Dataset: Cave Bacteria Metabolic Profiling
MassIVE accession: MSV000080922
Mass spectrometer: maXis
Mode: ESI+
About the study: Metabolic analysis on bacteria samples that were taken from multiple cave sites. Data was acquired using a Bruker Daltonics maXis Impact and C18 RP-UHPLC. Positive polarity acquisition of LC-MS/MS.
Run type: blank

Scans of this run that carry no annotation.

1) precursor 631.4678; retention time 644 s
327.229[100];
328.232[31];
321.239[17];
329.238[13];
351.254[9];
457.325[8];
301.135[8];
629.518[7];
335.256[7];
149.138[6];
262.956[6];
201.040[5];
302.208[5];
253.005[5];
334.006[5];
345.200[5];
258.115[5];
429.210[5];
477.362[5];
585.454[5];
317.210[5];
349.315[5];
150.132[5];
245.950[5];
333.171[5];
442.146[5];
230.988[5];
324.209[5];
614.036[5];
335.130[4];
340.126[4];
568.177[4];
305.259[4];
313.212[4];
365.241[4];
509.202[4]

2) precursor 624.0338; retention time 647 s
622.029[100];
540.005[15];
477.988[4]

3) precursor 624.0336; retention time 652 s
622.029[100];
540.005[15];
477.988[7];
558.016[5];
455.986[5]

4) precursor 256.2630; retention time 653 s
256.264[100];
144.142[12];
95.089[11];
159.116[10];
128.063[10];
172.172[10];
130.124[10];
115.057[10];
111.091[10];
172.194[9];
158.154[9];
109.104[9];
147.120[9];
116.112[9];
253.106[9];
115.962[8];
149.133[8];
213.891[8];
173.095[8];
102.093[8];
167.143[8];
210.884[7];
167.992[7];
120.089[7];
123.045[7];
129.066[7];
212.116[7];
133.064[7];
187.187[7];
182.107[7];
208.125[6];
239.257[6];
185.094[6];
135.113[6];
135.962[5];
166.981[5]

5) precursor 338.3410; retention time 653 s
338.342[100];
134.095[11];
203.112[9];
254.877[8];
170.155[8];
113.057[7];
135.114[7];
225.176[7];
238.219[7];
256.256[7];
110.103[7];
182.829[7];
217.192[7];
245.187[7];
142.119[7];
143.088[7];
281.203[6];
281.243[6];
295.282[6];
274.826[6];
303.298[6];
299.078[6];
231.923[6];
147.113[6];
303.186[6];
307.901[6];
212.151[6];
214.159[5];
290.261[5];
214.878[5];
213.125[5];
303.235[5];
184.170[5];
281.163[5];
136.120[5];
199.145[5]

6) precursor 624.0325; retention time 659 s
622.029[100];
540.006[14];
477.989[7];
393.970[5];
475.992[4]

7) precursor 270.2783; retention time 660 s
258.198[100];
270.278[100];
201.165[77];
163.112[32];
102.094[32];
175.147[29];
201.130[27];
157.101[26];
185.126[23];
217.159[22];
188.120[21];
159.121[21];
216.153[20];
189.159[20];
145.101[20];
121.065[19];
161.095[18];
93.070[18];
255.210[18];
143.077[17];
131.082[17];
158.070[17];
111.081[16];
158.197[16];
133.100[16];
97.064[16];
158.110[16];
179.141[16];
149.096[15];
211.159[15];
229.160[15];
135.082[14];
146.109[14];
181.089[14];
203.154[14];
268.166[14]

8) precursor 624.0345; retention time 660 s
622.029[100];
540.005[15];
477.987[6];
558.015[5]

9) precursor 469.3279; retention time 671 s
469.326[100];
188.023[82];
212.243[73];
327.233[72];
283.264[70];
254.938[69];
337.908[68];
189.036[67];
287.168[67];
403.195[66];
171.090[62];
339.181[60];
413.817[60];
271.053[58];
283.204[58];
399.357[58];
466.532[57];
357.180[54];
169.156[53];
202.218[52];
140.068[51];
355.202[51];
446.160[51];
168.039[50];
213.238[50];
224.021[50];
329.275[50];
234.884[49];
424.213[49];
427.347[49];
453.343[49];
284.057[48];
337.149[48];
337.802[47];
328.226[46];
343.183[46]

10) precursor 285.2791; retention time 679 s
210.883[100];
155.086[82];
117.072[77];
215.888[73];
174.992[65];
200.148[65];
95.085[57];
164.155[57];
93.068[56];
123.114[56];
161.075[56];
135.117[55];
196.975[55];
210.120[54];
184.856[53];
232.180[53];
107.083[52];
133.977[52];
175.152[52];
192.871[51];
202.872[51];
270.226[51];
99.078[50];
159.116[50];
121.102[48];
173.130[48];
193.871[48];
203.855[48];
136.118[47];
213.122[47];
157.099[46];
159.078[46];
134.104[45];
155.950[45];
172.168[45];
217.881[45]

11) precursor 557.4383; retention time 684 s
557.436[100];
168.039[11];
213.035[11];
164.920[10];
301.145[10];
357.148[10];
216.929[9];
257.078[9];
406.006[9];
154.969[9];
223.129[9];
294.855[9];
314.780[9];
198.857[9];
142.950[9];
158.966[9];
261.100[9];
249.157[8];
251.090[8];
298.797[8];
302.948[8];
329.145[8];
187.955[8];
230.059[8];
271.260[8];
342.322[8];
171.002[8];
332.192[8];
327.222[7];
196.136[7];
255.154[7];
429.758[7];
233.079[7];
398.765[7];
296.037[7];
233.858[7]

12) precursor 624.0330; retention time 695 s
622.029[100];
540.005[13];
477.990[6];
558.014[5]

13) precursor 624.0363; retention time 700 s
622.029[100];
540.006[17];
477.988[5];
558.018[4]

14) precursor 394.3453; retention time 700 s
394.345[100];
134.098[31];
322.253[16];
330.177[13];
307.145[12];
183.860[11];
139.070[11];
145.018[11];
167.943[11];
197.061[11];
119.050[11];
244.876[11];
153.000[10];
214.113[10];
312.163[10];
150.052[10];
203.109[10];
303.190[10];
180.015[10];
216.188[10];
269.926[10];
151.022[9];
187.011[9];
281.213[9];
53.985[9];
143.000[9];
169.997[9];
200.030[9];
319.765[9];
94.068[9];
198.075[9];
219.059[9];
254.135[9];
335.920[8];
311.159[8];
327.156[8]

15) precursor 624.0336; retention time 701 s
622.030[100];
540.005[16];
477.989[7];
558.015[5];
475.992[5];
393.969[4];
455.988[4]

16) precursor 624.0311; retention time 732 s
622.029[100];
540.006[14];
477.988[5]

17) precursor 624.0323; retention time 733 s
622.029[100];
540.005[12];
477.988[5]

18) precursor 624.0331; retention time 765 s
622.029[100];
540.005[14];
477.988[6];
393.970[4];
475.992[4]

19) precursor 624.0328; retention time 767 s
622.029[100];
540.005[16];
477.989[6];
558.015[5];
455.985[4];
393.970[4]

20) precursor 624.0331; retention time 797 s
622.029[100];
540.005[15];
477.989[8];
393.970[5];
455.985[4];
558.018[4]

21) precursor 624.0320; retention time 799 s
622.028[100];
540.005[12];
558.015[5];
477.988[5]

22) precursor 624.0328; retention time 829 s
622.029[100];
540.005[16];
477.990[5];
558.014[5];
393.971[4]

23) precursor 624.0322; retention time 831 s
622.029[100];
540.005[13];
477.988[6];
558.016[6];
475.990[5]

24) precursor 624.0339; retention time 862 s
622.029[100];
540.005[12];
558.015[5];
455.986[5];
475.992[5]

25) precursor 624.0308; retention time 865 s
622.029[100];
540.005[12];
558.015[5];
477.989[5]

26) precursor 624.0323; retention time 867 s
622.029[100];
540.006[15];
477.989[5];
558.016[5]

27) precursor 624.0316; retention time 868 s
622.029[100];
540.004[18];
477.988[8];
558.016[7];
455.987[5];
393.968[5]

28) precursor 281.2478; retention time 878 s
149.023[100];
150.025[17];
121.101[16];
107.084[15];
134.105[9];
221.135[9];
210.132[8];
97.062[8];
123.117[8];
264.157[8];
197.089[8];
146.066[8];
125.096[8];
133.101[8];
149.132[8];
125.129[8];
153.128[7];
142.124[7];
139.109[7];
151.029[7];
211.150[7];
187.149[7];
109.101[7];
202.124[7];
251.143[7];
114.125[6];
174.897[6];
209.136[6];
213.122[6];
247.238[6];
91.054[6];
177.162[6];
224.157[6];
175.115[6];
176.980[6];
179.181[6]

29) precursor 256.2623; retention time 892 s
256.264[100];
149.128[13];
254.065[13];
115.945[13];
103.077[12];
130.080[11];
234.899[11];
129.073[11];
153.128[11];
201.035[11];
193.014[11];
225.048[10];
152.065[10];
163.149[10];
181.081[10];
172.167[10];
211.118[10];
109.100[10];
153.064[10];
189.006[10];
95.048[9];
100.078[9];
120.083[9];
212.099[9];
242.168[9];
128.062[8];
92.057[8];
93.069[8];
133.064[8];
155.080[8];
171.114[8];
144.138[8];
135.967[8];
141.069[7];
168.080[7];
173.176[7]

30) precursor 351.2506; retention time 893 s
309.212[100];
284.295[98];
335.293[96];
111.117[70];
141.067[68];
169.097[64];
149.133[62];
189.170[62];
95.087[60];
135.111[55];
109.104[53];
173.129[53];
175.152[53];
133.085[52];
255.064[51];
349.078[51];
214.252[50];
222.067[50];
306.250[50];
116.106[49];
239.906[49];
243.171[49];
137.131[48];
154.128[47];
179.032[47];
349.355[47];
74.101[46];
299.068[45];
203.137[44];
215.178[44];
241.244[44];
349.256[44];
349.319[44];
289.253[43];
304.263[42];
336.131[42]

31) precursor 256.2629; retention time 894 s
256.263[100];
143.083[18];
152.148[16];
129.967[13];
128.063[13];
212.878[12];
107.087[12];
137.061[11];
97.064[11];
171.077[11];
155.092[11];
163.145[11];
171.120[11];
213.029[11];
139.121[11];
172.176[11];
173.101[11];
186.188[11];
189.996[11];
121.100[10];
172.090[10];
167.995[10];
194.195[10];
228.896[10];
90.967[9];
213.246[9];
157.124[9];
120.078[9];
170.088[9];
135.115[9];
212.029[8];
185.061[8];
231.049[8];
157.104[7];
168.093[7];
158.072[7]

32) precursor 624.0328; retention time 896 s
622.029[100];
540.005[13];
477.988[5];
558.016[5]

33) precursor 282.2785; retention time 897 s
199.153[100];
282.276[84];
133.104[77];
157.102[66];
150.024[58];
187.113[55];
159.116[47];
175.149[44];
239.208[43];
174.125[42];
265.253[42];
111.079[42];
145.100[41];
114.097[40];
142.124[40];
201.124[40];
267.205[40];
93.069[39];
97.100[39];
107.085[39];
156.085[39];
121.107[39];
171.080[39];
209.188[39];
136.120[37];
191.146[37];
238.133[37];
241.157[37];
215.884[37];
242.276[37];
135.116[36];
166.079[36];
208.889[36];
228.887[36];
215.178[36];
227.137[36]

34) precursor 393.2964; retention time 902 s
149.023[100];
150.028[20];
393.299[14];
151.028[9];
349.231[5];
167.033[4]

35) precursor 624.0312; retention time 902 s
622.029[100];
540.006[13];
477.989[8];
558.016[4]

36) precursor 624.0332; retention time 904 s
622.028[100];
540.004[10]

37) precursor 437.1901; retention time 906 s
437.191[100];
170.996[17];
367.210[16];
323.173[16];
131.007[16];
158.993[16];
333.301[15];
132.009[15];
303.118[15];
189.004[13];
333.172[13];
135.081[13];
336.758[13];
141.010[12];
214.258[12];
331.305[12];
175.997[12];
285.143[12];
390.370[12];
183.041[11];
185.014[11];
137.123[11];
195.118[11];
113.961[11];
145.008[11];
327.225[11];
98.981[11];
227.953[11];
250.778[11];
313.167[11];
401.309[11];
116.980[10];
163.074[10];
296.256[10];
215.826[10];
242.282[10]

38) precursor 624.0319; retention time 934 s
622.029[100];
540.005[15];
477.989[7];
393.970[6];
558.014[6]

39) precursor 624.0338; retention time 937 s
622.029[100];
540.005[16];
558.017[6];
477.987[6];
393.970[5];
455.986[5];
475.994[4];
624.032[4]

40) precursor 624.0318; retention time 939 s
622.029[100];
540.006[12];
477.987[5];
393.969[4]
